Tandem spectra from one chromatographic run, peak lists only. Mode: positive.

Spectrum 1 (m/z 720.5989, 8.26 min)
171.1395	2
227.2003	21
228.2012	2
255.2323	18
256.2384	3
283.2644	2
308.1485	1
309.2821	1
311.2968	3
720.5980	100

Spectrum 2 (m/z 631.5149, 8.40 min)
199.1703	3
227.2013	100
228.2044	14
255.2327	100
256.2363	18
283.2640	4

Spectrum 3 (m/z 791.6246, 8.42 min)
227.2015	75
228.2061	11
255.2327	100
256.2360	17
283.2642	77
284.2674	14
311.2955	6

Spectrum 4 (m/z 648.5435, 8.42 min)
199.1722	7
227.2019	98
228.2063	15
229.2085	3
255.2328	100
256.2346	14
257.2354	2
283.2635	9
425.2901	2
648.5432	15

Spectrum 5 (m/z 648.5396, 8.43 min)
171.1422	3
199.1705	25
200.1707	3
227.2010	81
228.2057	17
255.2328	100
256.2376	25
283.2630	24
284.2640	8
648.5369	11

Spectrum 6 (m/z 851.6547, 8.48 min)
199.1337	2
199.1687	5
227.2006	86
228.2050	14
255.2321	32
256.2340	6
283.2635	100
284.2660	17
311.2946	8

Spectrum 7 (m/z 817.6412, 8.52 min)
227.2014	100
228.2050	15
309.2799	85
310.2830	15
311.2896	2
813.6081	42
814.6101	37
815.6130	10

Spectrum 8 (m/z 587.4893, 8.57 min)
199.1680	5
227.2018	100
228.2054	15
255.2333	95
256.2374	18
283.2631	4

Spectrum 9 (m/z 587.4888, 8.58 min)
85.1018	2
199.1695	9
227.2012	100
228.2046	12
255.2332	100
256.2353	14
283.2649	6

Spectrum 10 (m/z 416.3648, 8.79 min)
122.0719	4
123.0797	6
150.0678	11
151.0756	100
152.0788	14
163.0746	4
176.0854	3
177.0908	11
191.1053	17
416.3649	98

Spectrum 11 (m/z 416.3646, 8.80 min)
122.0731	6
123.0808	7
150.0681	14
151.0755	90
152.0817	11
163.0764	4
177.0902	6
191.1082	16
205.1231	6
416.3644	100

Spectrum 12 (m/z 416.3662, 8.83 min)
123.0813	5
137.0588	3
150.0686	11
151.0763	81
152.0787	6
165.0910	4
177.0929	7
191.1066	19
205.1233	7
416.3664	100

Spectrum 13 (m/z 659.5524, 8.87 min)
199.1739	2
227.2030	100
228.2068	12
255.2345	90
256.2365	13
283.2663	98
284.2691	17
311.2979	5

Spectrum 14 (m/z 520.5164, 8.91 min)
82.0653	5
95.0874	4
208.2089	6
252.2704	12
253.2736	4
264.2722	100
265.2754	15
282.2834	12
503.5056	3
520.5191	12

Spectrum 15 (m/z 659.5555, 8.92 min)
199.1715	10
227.2041	100
228.2080	15
255.2359	53
256.2401	10
283.2681	94
284.2714	15
285.2787	2
311.2990	8

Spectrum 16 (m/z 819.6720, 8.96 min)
227.2059	100
228.2095	14
255.2378	76
256.2416	13
283.2697	76
284.2727	12
311.3015	90
312.3052	16

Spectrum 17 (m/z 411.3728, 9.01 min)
83.0530	7
83.0869	26
97.0660	18
133.1102	9
173.1314	8
189.1700	7
214.1380	8
275.2772	8
409.3991	11
411.3728	100

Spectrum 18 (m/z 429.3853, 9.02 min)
135.0854	11
137.0988	10
163.1174	15
164.0900	14
165.0959	100
166.0997	8
191.1141	9
205.1295	12
219.1422	10
429.3855	83

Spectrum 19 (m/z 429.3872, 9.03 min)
137.0987	9
149.1010	9
164.0889	14
165.0960	100
166.0995	5
176.0890	5
177.0954	8
191.1094	8
205.1300	14
429.3854	58

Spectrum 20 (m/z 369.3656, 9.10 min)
81.0732	20
119.0903	16
123.1241	22
145.1087	18
147.1203	49
149.1370	15
161.1380	30
201.1694	16
243.2247	14
369.3656	100

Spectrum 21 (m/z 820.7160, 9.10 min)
171.1466	2
227.2118	11
255.2425	50
256.2444	7
283.2770	7
309.2911	41
310.2949	7
311.3072	14
818.6960	14
820.7185	100

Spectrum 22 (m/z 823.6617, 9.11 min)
227.2114	2
255.2417	4
256.2448	2
309.2869	4
310.2987	2
311.3039	2
819.6992	1
820.7191	28
821.7214	12
823.6619	100

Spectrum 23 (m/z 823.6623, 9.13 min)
227.2135	5
254.2354	1
255.2439	3
309.2965	1
310.2899	1
807.6033	2
819.7053	3
820.7274	15
821.7281	10
823.6621	100

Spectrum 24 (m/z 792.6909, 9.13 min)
227.2092	91
228.2133	12
255.2458	36
256.2520	9
283.2735	23
311.3095	100
312.3158	28
349.2900	8
513.3566	9
792.6902	55

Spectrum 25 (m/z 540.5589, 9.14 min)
256.2753	22
266.2964	16
282.2964	7
284.3086	54
302.3221	18
504.5382	6
522.5471	100
523.5506	27
524.5779	7
540.5649	32

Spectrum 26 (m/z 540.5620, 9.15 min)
256.2744	23
257.2809	9
266.2943	22
267.2978	8
284.3076	68
302.3111	9
522.5487	100
523.5516	36
524.5539	11
540.5584	40

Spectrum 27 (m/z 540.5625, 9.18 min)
256.2769	36
266.2964	35
282.2961	7
284.3093	49
285.3132	9
302.3184	18
522.5505	100
523.5548	34
524.5533	10
540.5643	43

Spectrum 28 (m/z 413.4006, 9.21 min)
83.0537	9
96.9914	5
97.0691	32
105.0760	5
109.0707	12
137.1108	8
241.2065	5
255.2395	5
395.3895	11
413.4015	100

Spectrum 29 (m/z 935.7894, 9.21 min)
255.2470	11
256.2462	2
283.2798	100
284.2829	19
311.3117	14
312.3141	3

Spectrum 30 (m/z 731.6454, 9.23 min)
227.2140	66
228.2169	13
255.2472	100
256.2518	9
283.2808	98
284.2842	15
311.3119	76
312.3166	14
313.3231	3

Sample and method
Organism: Homo sapiens
Acquired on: maXis
Material: feces (swab extract)
Extract: 90% ethanol
Title: AMG 500 09202016
Repository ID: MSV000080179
